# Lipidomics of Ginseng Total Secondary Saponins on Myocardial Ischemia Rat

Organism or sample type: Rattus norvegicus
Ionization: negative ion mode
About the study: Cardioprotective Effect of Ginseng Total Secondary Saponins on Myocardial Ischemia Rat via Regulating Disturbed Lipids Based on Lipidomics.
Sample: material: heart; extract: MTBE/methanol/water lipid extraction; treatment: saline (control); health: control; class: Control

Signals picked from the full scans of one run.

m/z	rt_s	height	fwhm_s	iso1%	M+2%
764.524	708	4.8e4	5	51	10
745.550	708	4.2e4	5	41	-
834.506	708	3.3e4	5	56	17
531.350	708	3.0e4	5	35	-
819.518	709	7.3e4	5	55	12
743.487	709	3.3e4	4	37	-
844.512	709	2.5e4	5	44	-
793.502	709	2.4e4	7	47	-
731.487	709	2.3e4	4	45	25
748.476	710	2.4e4	4	-	-
721.458	710	1.5e4	4	68	53
746.479	710	1.2e4	4	-	-
853.576	711	9.7e4	6	-	-
763.469	711	1.8e4	4	-	-
765.465	711	1.3e4	4	37	-
615.390	711	1.2e4	4	-	-
769.501	712	9.4e5	5	45	9
898.560	712	6.6e4	5	51	17
837.490	712	4.8e4	5	43	-
905.477	712	1.3e4	5	34	-
877.499	713	2.3e5	5	46	12
806.497	713	1.6e4	5	43	-
874.559	715	6.8e5	5	49	14
942.548	715	4.9e4	5	55	17
798.529	715	2.5e4	5	46	-
437.280	715	2.5e4	5	55	-
723.502	716	2.7e4	5	39	7
810.507	716	2.3e4	5	45	-
836.523	716	1.4e4	5	47	-
857.517	717	1.1e5	5	46	13
774.528	717	2.7e4	5	36	-
771.519	717	2.0e4	5	47	-
760.492	717	1.7e4	12	44	-
836.543	718	1.5e4	5	55	-
824.544	719	1.7e5	5	44	-
854.494	719	5.0e4	5	49	14
833.518	719	4.1e4	4	47	10
892.532	719	1.7e4	6	54	-
786.507	721	4.9e5	5	44	11
883.533	721	1.2e5	5	47	13
800.544	722	5.8e4	7	44	12
877.579	722	2.3e4	5	-	-
850.558	723	1.9e6	5	49	13
918.547	723	8.2e4	6	47	16
425.279	723	6.5e4	7	60	-
425.285	723	1.6e4	5	40	-
859.533	724	5.1e4	6	44	13
719.486	724	1.5e4	6	38	-
826.558	726	1.7e6	4	47	12
894.547	726	6.8e4	5	50	12
736.492	726	1.6e4	6	52	-
745.502	727	1.6e5	5	43	9
812.544	727	4.3e4	4	49	-
413.279	727	4.2e4	5	74	-
788.524	727	2.9e4	5	50	-
827.542	727	1.3e4	7	-	-
871.533	728	1.6e4	5	52	-
771.517	729	5.5e4	5	51	-
788.544	729	2.5e4	5	48	-
909.549	730	4.2e4	6	59	-
747.564	731	4.7e5	6	39	9
815.552	731	2.2e4	5	45	-
906.615	731	1.3e4	5	-	-
738.506	732	2.8e5	6	43	10
806.494	732	2.2e4	4	34	-
838.538	732	1.7e4	4	53	-
876.575	733	1.6e5	5	52	12
834.528	733	1.5e5	5	64	19
740.492	733	2.2e4	5	40	-
733.501	733	1.4e4	4	-	-
773.580	734	5.7e4	5	47	12
953.536	734	2.9e4	4	60	-
830.494	734	2.5e4	5	45	8
911.565	734	2.1e4	4	56	-
442.780	734	1.6e4	4	-	-
885.548	735	1.9e6	5	48	12
442.774	735	5.9e4	5	62	-
762.506	736	6.8e5	6	43	10
861.549	736	1.3e5	6	48	14
776.544	736	4.3e4	7	35	-
894.547	737	2.9e4	7	48	-
826.558	738	2.0e6	6	45	11
413.280	738	8.0e4	6	46	-
413.285	738	1.6e4	5	31	-
766.538	738	1.4e4	6	43	-
747.516	740	4.9e6	10	43	9
788.523	740	1.3e5	6	46	12
748.550	740	1.6e4	7	-	-
748.571	740	1.3e4	7	-	-
802.559	741	1.7e6	5	43	10
401.285	741	1.2e4	5	-	-
852.575	742	2.9e5	8	46	13
401.280	742	6.3e4	5	44	-
870.548	742	2.2e4	5	47	-
848.544	743	2.1e4	13	50	-
828.530	743	1.4e4	6	59	-
747.498	744	5.6e4	14	36	10
828.574	745	8.1e5	7	47	11
738.507	745	4.4e5	5	48	10
810.528	745	4.4e4	10	46	-
414.287	745	3.6e4	6	39	-
764.544	745	1.3e4	6	44	-
815.504	746	2.4e4	14	46	-
774.537	746	1.7e4	9	-	-
896.563	746	1.6e4	7	49	-
776.522	747	4.8e4	5	51	-
764.522	748	3.8e5	8	46	10
714.507	748	2.6e5	6	40	10
786.528	748	2.6e4	9	46	-
790.559	748	2.1e4	5	56	-
887.565	748	1.7e4	11	52	-
782.494	748	1.5e4	5	41	-
832.510	748	1.4e4	8	64	-
840.575	749	1.9e5	5	51	13
773.532	749	5.6e4	8	-	-
740.490	749	1.2e4	8	44	-
878.589	751	1.4e6	5	51	13
740.522	751	4.4e5	7	45	11
439.295	751	5.4e4	5	54	-
946.578	751	4.3e4	5	52	16
812.580	751	3.6e4	5	41	-
774.526	751	3.4e4	6	45	-
808.510	751	2.1e4	6	52	-
439.301	751	1.3e4	4	34	-
816.575	752	1.5e5	5	47	10
824.544	752	3.5e4	8	45	-
812.543	752	2.2e4	8	48	-
838.596	752	1.5e4	6	46	19
766.540	752	1.3e4	6	52	-
778.558	754	7.3e5	5	39	9
752.523	754	5.0e4	6	42	-
846.547	754	3.8e4	4	37	-
934.646	754	1.7e4	4	-	-
836.544	754	1.4e4	17	52	-
843.582	754	1.4e4	7	-	-
775.595	755	2.6e5	5	43	10
858.525	755	2.8e4	8	50	-
790.537	756	1.1e6	9	47	10
872.562	756	2.2e4	5	51	-
791.522	756	1.7e4	7	35	-
804.573	757	1.1e6	6	40	10
880.606	757	7.6e4	7	59	19
402.287	757	4.5e4	6	38	-
922.578	758	3.1e4	7	37	-
801.611	759	2.0e4	8	47	-
854.589	760	3.1e6	7	48	12
427.295	760	1.0e5	7	61	-
427.301	760	2.7e4	6	36	-
794.570	760	1.2e4	7	65	-
582.510	762	2.5e4	6	40	-
838.559	762	1.6e4	6	58	-
830.589	763	2.7e6	5	40	10
415.295	763	9.4e4	5	49	-
831.573	763	3.2e4	7	39	-
415.300	763	2.2e4	5	-	-
690.507	764	4.9e4	6	40	-
898.578	764	4.3e4	6	52	-
770.569	765	1.3e4	6	-	-
775.548	767	3.5e4	6	40	-
766.537	768	2.9e6	6	45	9
856.607	768	8.2e4	11	54	16
834.525	768	2.8e4	7	40	-
716.489	768	2.6e4	7	51	15
788.543	769	4.0e4	10	43	-
868.607	769	2.9e4	8	46	-
804.553	769	2.2e4	7	44	-
716.499	769	1.6e4	8	-	-
818.591	770	1.9e4	8	42	-
716.521	771	2.2e6	9	36	8
742.537	772	2.0e6	5	42	8
792.553	773	2.9e5	5	51	13
882.621	773	5.2e4	10	53	20
790.595	773	1.8e4	6	59	-
768.554	774	2.1e5	4	42	10
780.553	774	1.2e5	5	49	14
844.606	774	5.7e4	5	42	-
784.510	774	4.9e4	12	44	-
810.525	774	4.7e4	4	43	-
815.627	774	2.3e4	5	46	-
752.559	774	1.5e4	8	-	-
818.569	775	3.2e4	4	46	-
730.537	775	1.7e4	4	29	-
806.590	776	2.6e5	5	47	10
807.537	776	2.3e4	5	40	-
794.569	777	2.1e5	6	48	12
962.678	777	8.5e4	5	52	16
756.554	777	2.8e4	9	52	-
874.577	777	1.2e4	5	-	-
832.604	779	2.3e6	7	46	11
900.593	779	1.0e5	7	48	16
416.303	779	8.8e4	7	55	-
988.693	779	2.4e4	6	63	-
416.308	779	2.2e4	6	36	-
772.585	779	1.4e4	7	41	-
803.626	780	5.7e5	6	47	12
858.621	780	1.5e5	7	51	13
871.614	780	4.8e4	7	47	12
401.813	780	2.3e4	6	45	-
855.658	781	1.9e5	5	46	12
829.642	782	2.9e5	6	49	14
610.540	782	2.0e5	5	38	6
897.629	782	2.6e4	5	54	-
414.821	782	1.3e4	5	-	-
718.539	783	4.6e4	4	37	-
564.536	783	2.0e4	4	37	-
820.584	783	1.5e4	6	53	-
707.526	783	1.3e4	5	-	-
744.553	785	7.8e5	5	41	10
636.556	785	1.1e5	5	38	6
1187.741	785	7.3e4	21	27	-
812.540	785	5.8e4	6	45	9
770.568	786	6.3e4	7	45	10
976.693	786	2.7e4	5	50	-
846.621	787	5.2e4	6	54	12
592.363	787	1.2e4	11	53	-
792.611	788	2.1e4	5	48	-
1002.708	788	1.6e4	6	59	-
817.642	789	2.4e5	5	48	12
885.629	789	3.1e4	6	48	-
780.589	790	1.9e4	6	45	-
906.633	791	1.5e4	5	56	-
657.510	791	1.2e4	7	-	-
843.657	792	2.7e5	6	48	12
1185.733	792	2.6e5	19	69	-
733.541	792	1.3e5	7	43	11
624.556	792	8.1e4	4	41	6
911.646	792	5.1e4	5	58	12
732.545	792	2.9e4	7	-	-
863.483	792	2.9e4	19	52	-
847.653	792	1.7e4	5	61	-
639.519	793	8.5e4	9	40	-
747.517	793	3.7e4	11	47	13
796.585	793	1.8e4	8	45	-
872.616	793	1.6e4	6	40	-
689.534	794	1.8e5	8	46	9
650.571	794	1.1e5	6	44	9
758.569	794	1.9e4	6	56	-
679.506	794	1.8e4	6	50	25
718.529	794	1.5e4	14	-	-
846.600	794	1.4e4	4	56	-
680.582	795	1.8e4	5	-	-
676.587	795	1.4e4	6	-	-
990.708	796	2.3e5	5	59	20
1016.725	796	6.7e4	6	55	18
834.622	796	4.3e4	5	54	-
1058.696	796	3.8e4	5	50	15
665.535	796	2.9e4	8	39	-
944.703	796	2.5e4	5	46	-
936.668	796	1.5e4	6	-	-
860.637	797	5.3e4	6	54	13
682.530	797	4.2e4	11	-	-
1199.750	797	1.8e4	6	-	-
683.526	798	1.6e5	11	42	9
831.657	799	1.2e6	5	47	12
857.673	799	7.9e5	8	47	12
899.645	799	2.3e5	6	47	12
925.661	799	8.6e4	9	62	17
415.829	799	5.2e4	5	47	-
428.837	799	3.1e4	8	42	-
967.634	799	2.6e4	6	54	-
848.648	799	1.9e4	6	35	-
886.653	799	1.3e4	8	70	-
709.542	800	4.7e4	5	45	-
915.619	800	1.9e4	6	57	-
821.630	800	1.6e4	6	53	-
993.650	800	1.6e4	9	-	-
912.669	800	1.3e4	5	-	-
771.637	800	1.3e4	6	67	-
593.571	801	1.9e4	4	-	-
844.606	801	1.4e4	8	42	-
638.572	802	4.8e5	6	39	7
592.567	802	2.9e4	6	-	-
848.616	802	2.1e4	6	62	-
628.543	802	1.5e4	6	40	35
677.583	803	2.1e4	5	47	-
772.585	803	2.1e4	7	54	-
822.601	803	1.5e4	5	63	-
644.598	803	1.3e4	6	59	-
690.603	804	2.4e5	6	43	9
618.583	804	2.5e4	6	33	-
655.562	804	1.8e4	7	34	-
664.587	805	4.0e5	6	41	9
681.577	805	3.4e4	5	35	11
703.598	805	2.8e4	5	47	-
654.558	805	1.8e4	6	-	-
707.593	805	1.3e4	5	42	-
732.575	805	1.2e4	6	46	-
694.598	805	1.2e4	5	55	-
1004.724	806	6.7e4	5	61	19
798.601	806	1.5e4	6	47	-
853.576	807	2.0e4	19	-	-
845.673	810	8.7e5	6	48	12
913.661	810	1.4e5	6	43	13
871.690	810	3.8e4	8	57	13
422.837	810	3.6e4	6	49	-
981.649	810	2.9e4	6	60	13
929.636	810	1.7e4	6	50	17
835.645	810	1.2e4	6	39	35
965.685	811	1.2e4	9	50	19
652.587	812	9.7e4	6	45	10
875.685	812	1.4e4	6	49	-
704.619	813	1.4e4	5	-	-
682.598	813	1.2e4	5	36	-
678.602	814	4.3e5	6	42	10
708.614	814	2.5e4	5	50	-
717.614	814	2.4e4	5	43	-
685.542	814	2.0e4	5	45	-
632.598	814	1.9e4	6	53	-
668.574	814	1.5e4	5	67	37
1018.741	816	1.5e5	6	60	20
711.557	816	4.7e4	6	42	11
740.492	816	3.6e4	18	38	10
1086.730	816	2.9e4	5	57	24
695.593	816	2.2e4	5	45	-
746.591	816	1.5e4	5	45	-
914.684	819	1.3e4	6	51	-
943.651	820	2.5e4	7	45	9
885.705	820	2.4e4	6	55	13
876.680	820	1.3e4	6	51	-
859.689	821	1.4e6	6	50	12
927.677	821	2.1e5	7	51	14
723.502	821	5.4e4	42	39	10
995.665	821	4.1e4	10	54	18
429.845	821	3.9e4	7	66	-
849.661	821	1.5e4	7	53	32
850.632	822	1.5e4	6	49	17
666.603	823	2.7e5	6	43	9
705.614	823	2.6e4	6	38	-
620.599	823	2.1e4	6	41	-
646.614	823	2.0e4	9	48	10
734.591	823	1.4e4	7	46	-
692.619	824	4.3e5	7	44	11
731.630	824	2.6e4	9	50	13
709.609	824	1.9e4	7	41	10
683.593	824	1.5e4	9	39	-
682.590	825	2.1e4	7	-	-
800.617	825	1.6e4	7	45	-
760.607	826	1.9e4	9	47	-
967.702	827	1.8e4	9	58	25
826.633	827	1.2e4	9	54	-
826.559	828	4.0e4	21	-	-
715.470	828	2.1e4	21	-	-
873.707	832	9.6e4	8	63	16
713.473	832	6.0e4	42	38	-
941.695	832	2.0e4	8	64	25
779.599	832	1.6e4	7	63	-
827.562	832	1.5e4	20	-	-
680.619	834	2.9e5	7	45	9
706.635	834	3.3e4	7	49	11
748.607	834	2.3e4	7	48	13
719.631	834	1.9e4	7	47	-
697.610	834	1.5e4	7	41	-
670.591	834	1.3e4	8	50	48
634.615	834	1.3e4	8	54	-
1009.749	842	1.4e4	7	68	25
1028.771	845	1.9e4	7	75	25
955.711	845	1.3e4	5	52	13
694.635	846	3.6e5	7	41	10
887.723	846	2.8e4	7	62	16
684.607	846	2.4e4	7	45	33
762.623	846	2.2e4	7	55	12
828.649	846	2.1e4	7	51	12
711.625	846	1.6e4	8	47	14
648.630	846	1.5e4	8	52	-
793.615	846	1.3e4	3	76	-
720.651	846	1.2e4	8	49	-
708.651	857	2.8e4	9	46	9
1004.771	857	2.2e4	8	71	21
980.771	865	1.3e4	12	60	23
713.473	912	6.0e4	34	36	31
853.576	912	3.0e4	19	39	9
826.557	913	4.7e4	21	46	29
740.492	913	4.0e4	33	43	10
826.558	932	3.1e4	26	50	33
853.577	938	1.8e4	26	-	-
713.474	967	3.8e4	28	43	-
853.577	968	1.3e4	27	-	-
826.558	973	2.4e4	26	-	-
715.470	973	1.2e4	26	-	-
740.493	980	2.7e4	26	-	-
714.477	1008	1.3e4	35	-	-
